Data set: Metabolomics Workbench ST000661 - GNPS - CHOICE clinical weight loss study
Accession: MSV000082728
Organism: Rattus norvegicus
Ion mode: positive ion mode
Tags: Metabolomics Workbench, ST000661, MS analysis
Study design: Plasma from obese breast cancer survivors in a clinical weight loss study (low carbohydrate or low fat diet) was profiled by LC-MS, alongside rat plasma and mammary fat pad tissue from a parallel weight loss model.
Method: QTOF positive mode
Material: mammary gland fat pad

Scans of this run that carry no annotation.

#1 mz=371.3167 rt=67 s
[371.3199,243]; [362.3255,68]; [353.3081,133]; [353.2493,127]; [353.0453,97]; [336.2966,140]; [335.2963,332]; [329.0053,308]; [310.9982,128]; [269.1874,56]; [268.9460,110]; [268.2646,57]; [195.0357,999]; [187.1114,47]; [184.8560,46]; [159.0155,47]; [152.9897,50]; [134.9781,47]; [129.0549,69]; [118.9858,64]; [116.9676,495]; [59.0636,443]

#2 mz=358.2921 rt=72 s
[358.2959,892]; [341.2684,54]; [341.1063,101]; [341.0923,214]; [340.2858,119]; [340.2216,43]; [323.2633,56]; [281.0437,39]; [277.2187,97]; [274.9723,110]; [257.1416,37]; [256.9648,999]; [238.1749,60]; [197.0833,33]; [120.0670,551]; [102.0554,195]; [98.9759,107]; [84.0471,32]; [74.0623,93]; [67.0537,33]; [59.0662,63]; [56.0549,45]

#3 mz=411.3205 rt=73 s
[411.3203,351]; [394.3015,42]; [393.2687,111]; [375.2523,24]; [351.2033,29]; [282.2777,28]; [265.2551,33]; [217.0182,999]; [150.0238,34]; [149.0209,60]; [147.0757,33]; [130.0482,94]; [129.0655,23]

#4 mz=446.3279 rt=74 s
[446.3316,999]; [429.3134,56]; [428.2896,32]; [405.1430,15]; [400.3277,81]; [387.2713,15]; [387.2585,80]; [317.1837,55]; [182.0803,463]; [165.0554,287]; [147.0431,9]; [136.0765,292]; [123.0462,47]; [122.0655,26]; [119.0545,13]; [91.0559,28]

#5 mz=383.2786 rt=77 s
[383.2731,226]; [365.3170,49]; [365.2644,589]; [309.1509,135]; [271.1548,999]; [195.0332,72]; [165.0893,231]; [164.0835,66]; [133.0804,178]; [129.0657,29]; [121.0632,212]; [89.0632,97]; [81.0734,23]; [59.0637,187]; [57.0733,155]

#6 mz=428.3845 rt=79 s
[428.3849,999]; [387.2264,24]; [383.2727,24]; [271.1458,80]; [268.2709,79]; [254.1824,39]; [228.1745,18]; [195.0371,97]; [120.0788,13]; [119.0862,53]; [59.0684,41]; [59.0622,168]

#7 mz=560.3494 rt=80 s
[560.3513,999]; [543.3015,11]; [525.3381,66]; [525.2001,11]; [502.3177,57]; [502.2964,257]; [501.2316,128]; [500.2784,21]; [500.2646,137]; [439.2083,30]; [388.2861,19]; [366.3123,27]; [366.2651,64]; [361.2862,30]; [361.2721,203]; [343.0242,18]; [306.1051,25]; [301.0630,17]; [195.0340,100]; [116.9683,17]; [87.0462,15]; [59.0626,39]

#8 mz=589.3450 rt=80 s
[589.3410,171]; [502.2946,28]; [485.1845,22]; [395.3144,999]; [395.1222,21]; [395.0736,246]; [394.3282,21]; [217.0225,31]; [201.0629,30]; [201.0444,92]; [195.0399,42]; [140.9833,21]

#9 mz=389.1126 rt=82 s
[371.0540,198]; [297.0833,57]; [281.0520,114]; [223.0632,186]; [207.0319,160]; [195.0362,999]; [152.9880,25]; [149.0454,45]; [134.9785,38]; [116.9686,335]

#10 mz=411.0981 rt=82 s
[411.0971,896]; [217.0183,999]

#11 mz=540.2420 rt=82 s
[540.2392,285]; [497.1980,63]; [479.1888,999]; [477.6806,31]; [343.1944,122]; [161.9641,29]

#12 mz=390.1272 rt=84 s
[372.0590,459]; [356.0734,130]; [300.0619,67]; [298.0845,294]; [282.0526,813]; [281.0508,192]; [268.0021,104]; [265.0222,66]; [249.9882,80]; [224.0660,622]; [223.0643,416]; [208.0331,663]; [207.0323,539]; [196.0392,999]; [195.0355,885]; [191.9979,70]; [167.0520,62]; [150.0435,122]; [149.0455,222]; [134.9791,82]; [117.9715,212]; [116.9682,475]

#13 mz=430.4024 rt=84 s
[430.4028,999]; [412.3148,28]; [351.3254,13]; [328.0818,25]; [236.2552,21]; [168.0885,36]; [167.0891,90]; [166.0841,18]; [122.0890,42]; [121.0847,42]; [120.0817,71]; [59.0642,625]

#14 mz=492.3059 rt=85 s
[492.3066,556]; [456.3299,280]; [447.1807,246]; [432.2113,91]; [432.1761,91]; [355.2295,82]; [337.2745,53]; [335.2962,107]; [335.2814,80]; [317.2726,52]; [195.0364,999]; [175.1458,58]; [116.9749,150]; [81.0713,26]

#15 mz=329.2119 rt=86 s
[329.2126,999]; [269.1974,164]; [269.1863,76]; [269.1287,69]; [268.2646,172]; [227.1421,111]; [217.0331,170]; [213.1272,92]; [211.1164,46]; [209.1325,61]; [199.1108,102]; [187.1116,912]; [185.0814,157]; [171.0794,191]; [159.1149,53]; [157.0112,92]; [145.0644,101]; [139.0012,260]; [131.0869,48]; [129.0172,235]; [111.0097,61]; [98.9797,52]

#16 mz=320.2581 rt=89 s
[320.2581,999]; [116.9696,97]

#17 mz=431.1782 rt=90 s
[385.2633,20]; [311.2012,73]; [266.9980,114]; [237.8112,48]; [237.1156,48]; [237.0824,999]; [195.0357,655]; [134.9785,48]; [116.9685,157]

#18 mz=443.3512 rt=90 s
[443.3498,999]; [425.3518,123]; [425.3383,185]; [425.3281,309]; [425.1907,185]; [425.1693,247]; [425.1469,828]; [425.1085,62]; [402.1723,240]; [383.2088,703]; [383.1609,498]; [295.0633,51]; [282.1333,50]; [205.0980,86]; [188.0654,82]; [167.0685,155]; [159.1188,38]; [151.0792,147]; [59.0642,92]

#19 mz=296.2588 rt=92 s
[296.2553,999]; [279.2515,207]; [254.1544,148]; [238.0847,48]; [196.0392,43]; [195.0313,162]; [184.0215,84]; [149.0212,57]; [123.1158,34]; [116.9673,116]; [107.0868,64]; [95.0893,30]; [59.0621,48]; [55.0589,35]

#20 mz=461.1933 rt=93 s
[461.1977,999]; [454.3365,165]; [443.3565,28]; [285.1664,45]; [232.9867,474]; [195.0360,74]; [148.8895,113]; [146.8722,64]; [120.1097,43]; [59.0692,30]

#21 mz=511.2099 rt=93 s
[511.2095,999]; [390.9818,23]; [335.1851,21]; [317.1801,255]; [316.1898,12]; [250.9921,17]; [232.9824,198]; [148.8884,45]; [146.8710,11]

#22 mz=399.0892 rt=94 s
[338.9694,585]; [317.1966,162]; [317.1790,999]; [256.9679,291]

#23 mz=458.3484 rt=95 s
[458.3457,999]; [441.3204,721]; [315.1808,333]; [291.2337,56]; [291.2228,23]; [247.2040,37]; [209.1150,22]; [177.1110,20]; [165.0902,97]; [135.0806,18]; [133.0857,68]; [121.0649,72]; [89.0610,47]; [71.0872,17]

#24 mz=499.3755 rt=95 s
[481.3425,569]; [481.3212,150]; [232.9792,89]; [195.0409,82]; [187.0789,347]; [186.0780,999]; [185.0997,80]; [185.0757,332]; [184.0880,153]; [184.0737,778]; [124.9992,87]; [106.1112,201]; [105.1113,70]; [104.1167,90]; [104.1085,137]; [87.1016,55]

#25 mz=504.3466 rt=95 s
[504.3473,999]; [487.3723,56]; [486.2886,62]; [474.3223,16]; [363.2893,234]; [313.2759,13]; [240.1031,30]; [216.0655,11]; [195.0345,8]; [184.0724,25]; [181.0265,25]; [149.1312,7]; [124.9988,17]; [121.0990,8]; [104.1059,41]; [86.0979,15]; [81.0728,7]; [60.0835,7]

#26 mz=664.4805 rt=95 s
[664.4905,999]; [646.3739,101]; [632.3689,50]; [604.3127,147]; [584.4690,144]; [496.3555,66]; [496.3392,66]; [496.3156,133]; [479.3679,87]; [479.3293,43]; [386.2548,78]; [364.2654,76]; [196.0375,56]; [184.0733,629]; [158.0500,75]

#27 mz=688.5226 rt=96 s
[688.5222,999]; [671.4960,141]; [670.4210,12]; [670.3864,26]; [591.3430,12]; [518.3300,11]; [503.3315,37]; [503.2971,19]; [496.3363,49]; [494.3243,21]; [459.2809,8]; [415.2455,10]; [301.2691,25]; [257.2493,12]; [221.1383,12]; [213.2227,13]; [184.0731,64]; [177.1095,22]; [135.1019,7]; [133.0860,26]; [104.1119,10]; [89.0619,15]

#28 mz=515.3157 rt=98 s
[515.3155,999]; [485.8143,9]; [485.7776,58]; [478.3325,178]; [478.2574,33]; [476.7798,12]; [475.2111,21]; [455.1685,43]; [431.1858,57]; [419.1781,14]; [316.9543,29]; [313.2725,46]; [295.1908,24]; [286.9373,28]; [260.9128,9]; [240.0996,25]; [236.9887,17]; [184.0722,22]; [162.9472,39]; [136.9339,13]; [125.0000,12]; [104.1083,134]

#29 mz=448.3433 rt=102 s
[448.3447,999]; [432.0815,23]; [413.1337,33]; [407.2470,22]; [389.2665,616]; [196.0392,31]; [195.0608,30]; [182.0837,161]; [165.0543,51]; [147.0444,26]; [136.0749,80]; [123.0438,30]

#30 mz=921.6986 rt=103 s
[921.6967,999]; [918.6245,32]; [868.5536,13]; [860.5255,63]; [860.4040,15]; [839.5687,45]; [645.3810,10]; [645.3591,32]; [534.2884,23]; [518.3228,58]; [468.3167,13]; [426.3599,409]; [400.3477,15]; [184.0739,12]

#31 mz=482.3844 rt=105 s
[465.3689,999]; [464.3124,57]; [464.2477,20]; [447.3511,228]; [429.3534,23]; [429.3329,172]; [411.3260,41]; [401.3405,52]; [341.2962,747]; [341.2712,453]; [340.2914,162]; [339.2930,205]; [339.2277,21]; [313.2746,27]; [307.1961,41]; [293.1848,32]; [289.1823,25]; [283.1761,141]; [177.1107,26]; [149.0961,58]; [133.0851,73]; [89.0609,45]

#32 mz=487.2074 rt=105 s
[487.2089,999]; [445.0093,10]; [427.0118,364]; [324.9229,21]; [324.9054,55]; [293.1785,21]; [250.9940,15]; [232.9823,429]; [190.9400,16]; [148.8882,87]; [146.8756,38]

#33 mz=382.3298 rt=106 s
[382.3316,999]; [365.2996,64]; [364.3337,255]; [364.2947,128]; [341.2190,309]; [336.3266,260]; [329.2831,91]; [322.2840,90]; [299.1986,58]; [281.1768,416]; [219.0676,49]; [118.0870,355]; [72.0844,189]; [69.0792,14]

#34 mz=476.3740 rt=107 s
[476.3755,999]; [474.8635,8]; [459.3455,10]; [459.3032,13]; [441.3228,15]; [433.2332,335]; [423.3260,10]; [415.2231,77]; [344.1973,8]; [343.1947,11]; [343.1826,7]; [313.2769,61]; [177.1671,8]; [164.0070,7]; [145.9948,7]; [144.1012,21]; [121.1028,12]; [107.0883,11]; [95.0889,8]; [85.0311,17]; [60.0830,7]

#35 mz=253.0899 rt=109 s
[253.0914,75]; [195.0359,999]; [152.9892,38]; [134.9785,68]; [116.9682,784]; [114.9528,40]; [59.0639,454]

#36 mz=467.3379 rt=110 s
[416.0374,440]; [389.3047,993]; [361.3061,546]; [347.1844,402]; [343.2177,533]; [343.1890,999]; [329.1984,391]; [291.1935,245]; [253.1399,457]; [181.0244,97]; [165.0901,554]; [127.1478,81]; [59.0666,166]

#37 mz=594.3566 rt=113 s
[594.3592,999]; [592.4921,10]; [535.2810,256]; [534.2904,17]; [491.2615,5]; [485.2640,35]; [453.3301,20]; [419.1906,9]; [411.2834,13]; [389.3134,6]; [339.2905,16]; [184.0745,133]; [146.9818,13]; [104.1086,32]; [86.0955,5]

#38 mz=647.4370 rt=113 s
[588.3381,22]; [588.2985,22]; [587.3206,25]; [464.3162,29]; [453.3014,98]; [367.1384,26]; [343.1952,999]; [319.1952,26]; [185.0768,28]; [184.0741,88]

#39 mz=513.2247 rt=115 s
[513.2250,999]; [511.5904,6]; [471.1541,9]; [457.1547,47]; [411.1078,5]; [393.1050,7]; [337.2059,11]; [319.1950,165]; [250.9951,27]; [232.9830,249]; [148.8882,35]; [146.8717,12]

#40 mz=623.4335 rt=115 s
[621.4682,21]; [482.7224,36]; [343.1957,999]; [319.1952,112]; [185.0748,26]; [184.0732,136]

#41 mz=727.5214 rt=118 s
[727.5197,999]; [697.4052,22]; [667.4510,26]; [533.3430,70]; [532.3746,15]; [465.2906,64]; [447.2785,661]; [429.2653,27]; [403.2887,157]; [385.2808,31]; [319.1985,25]

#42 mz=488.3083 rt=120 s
[488.3134,66]; [465.2918,63]; [447.2813,999]; [429.2936,108]; [429.2716,70]; [421.2981,25]; [403.2903,424]; [401.2816,23]; [385.2817,122]; [357.2824,76]

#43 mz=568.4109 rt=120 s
[568.4100,119]; [510.3577,999]; [492.3466,77]; [448.2834,104]; [404.2943,21]; [374.3086,98]; [184.0724,117]; [104.1084,24]

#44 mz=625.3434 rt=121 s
[625.3422,749]; [431.3142,999]; [217.0186,433]

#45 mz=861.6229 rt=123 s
[861.6174,999]; [843.5955,17]; [843.5593,26]; [843.5250,11]; [843.4858,29]; [830.9862,16]; [826.5189,29]; [825.5269,37]; [817.4542,17]; [801.5311,31]; [801.4797,31]; [801.4172,16]; [696.3922,23]; [667.4024,11]; [645.2909,11]; [581.2515,23]; [531.3235,10]; [453.2968,335]; [431.3183,38]; [373.2881,11]; [267.1747,18]; [184.0722,49]

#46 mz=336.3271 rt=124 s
[336.3271,999]; [319.3417,40]; [319.2986,521]; [301.2922,206]; [277.0320,19]; [163.1460,43]; [161.1333,29]; [151.1510,28]; [151.1007,28]; [139.1476,13]; [135.1311,66]; [135.1147,26]; [133.1003,127]; [128.1073,38]; [109.0993,77]; [97.1061,33]; [95.0961,44]; [81.0713,20]; [69.0774,94]; [57.0815,43]; [57.0783,26]; [55.0635,33]

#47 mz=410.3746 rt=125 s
[410.3742,196]; [393.2303,25]; [387.2232,32]; [369.2119,999]; [322.2429,20]; [308.2323,22]; [252.1650,27]; [178.0938,23]; [177.0924,30]; [166.0942,32]; [165.0910,37]; [151.0773,24]; [149.0239,65]; [85.1037,21]; [59.0633,165]

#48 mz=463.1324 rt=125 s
[463.1347,106]; [445.1258,78]; [429.0924,37]; [371.1038,225]; [355.0695,294]; [341.0201,70]; [299.0639,62]; [297.0826,379]; [281.0512,999]; [266.9995,149]; [265.0178,60]; [248.9874,22]; [225.0401,37]; [223.0636,675]; [207.0320,391]; [167.0555,41]; [149.0447,91]; [73.0486,25]

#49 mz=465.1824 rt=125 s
[465.1821,273]; [447.1271,241]; [373.0967,330]; [357.0688,404]; [301.0606,89]; [299.0807,551]; [298.0826,81]; [297.0819,256]; [283.0495,999]; [282.0547,342]; [281.0522,706]; [268.9984,103]; [267.0168,128]; [259.0098,122]; [250.9900,76]; [225.0610,604]; [224.0666,152]; [223.0638,677]; [209.0300,298]; [208.0323,87]; [207.0339,265]; [192.9995,124]

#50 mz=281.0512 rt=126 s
[281.0520,999]; [266.9965,37]; [265.0197,370]; [264.2338,24]; [263.1295,11]; [248.9891,367]; [246.2289,16]; [207.0389,17]; [207.0272,12]; [205.0161,73]; [202.9985,19]; [192.9886,9]; [192.9825,21]; [192.9762,14]; [191.0000,50]; [176.9801,13]; [91.0513,14]; [84.0931,9]; [84.0815,9]; [82.0773,12]; [73.0481,31]; [69.0718,11]

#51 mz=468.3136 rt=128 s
[468.3104,999]; [450.3065,136]; [450.2901,330]; [376.1015,93]; [327.3287,58]; [327.2893,918]; [301.0739,28]; [296.2969,55]; [284.0464,27]; [226.0591,72]; [225.0623,48]; [209.0339,46]; [57.0723,24]

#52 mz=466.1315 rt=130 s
[447.2976,305]; [431.0836,299]; [415.0301,783]; [374.1000,279]; [358.0685,273]; [300.0955,999]; [299.0594,333]; [298.0808,498]; [292.2975,493]; [284.0473,752]; [283.0497,364]; [282.0544,161]; [281.0504,483]; [270.0020,158]; [268.0261,157]; [225.0602,433]; [224.0616,216]; [223.0601,682]; [209.0255,313]; [208.0319,555]; [207.0326,133]; [155.0139,269]

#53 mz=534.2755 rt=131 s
[534.2758,594]; [499.1198,28]; [489.2140,135]; [474.2656,69]; [474.2438,131]; [439.0911,53]; [433.1574,999]; [393.3030,25]; [377.0913,103]; [321.0264,113]; [279.1166,42]; [244.9980,88]

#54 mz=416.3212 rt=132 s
[416.3237,527]; [398.3054,38]; [398.1717,50]; [368.3231,109]; [356.2503,36]; [356.2280,113]; [355.2167,48]; [328.2330,80]; [314.2133,149]; [313.2090,130]; [304.0849,72]; [298.2684,33]; [296.1990,999]; [296.1758,44]; [295.1962,389]; [283.2706,48]; [283.2607,63]; [279.2246,32]; [189.0138,26]; [150.0580,310]; [133.0296,98]; [104.0539,109]

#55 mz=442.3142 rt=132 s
[442.3172,999]; [421.6929,19]; [407.2555,37]; [401.2075,148]; [383.2523,36]; [341.2828,17]; [341.2372,86]; [321.9978,17]; [281.2216,168]; [212.0891,13]; [162.1126,24]; [150.0587,23]; [144.1052,67]; [133.0322,43]; [119.0861,20]; [118.0848,55]; [109.1018,39]

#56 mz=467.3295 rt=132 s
[467.3242,999]; [450.1872,60]; [449.3340,30]; [449.3094,211]; [424.2924,59]; [395.2062,57]; [393.2899,28]; [355.0758,36]; [341.3101,182]; [331.1940,35]; [330.9245,69]; [311.3075,50]; [283.0455,64]; [183.0423,71]; [155.0098,24]; [62.0717,30]; [59.0631,29]

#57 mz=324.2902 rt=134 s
[324.2882,999]; [282.1959,101]; [278.2223,275]; [278.2118,50]; [223.1041,22]; [218.1947,66]; [149.0134,164]; [121.0972,82]; [93.0725,101]; [82.0740,27]; [81.0713,27]; [67.0531,12]; [59.0626,12]

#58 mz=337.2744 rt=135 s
[337.2756,258]; [319.1931,38]; [314.2090,105]; [296.1988,999]; [295.1956,159]; [277.0282,48]

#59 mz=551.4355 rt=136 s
[551.4360,615]; [491.2578,75]; [491.2274,174]; [490.2249,35]; [489.2212,26]; [473.2527,101]; [431.1092,41]; [430.2189,34]; [313.2068,102]; [295.1959,999]; [294.2708,27]; [232.9842,21]; [184.0735,70]

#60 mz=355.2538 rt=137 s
[337.2727,43]; [313.2061,114]; [296.1987,66]; [295.1951,999]; [294.2691,27]; [263.2361,84]; [245.2277,51]
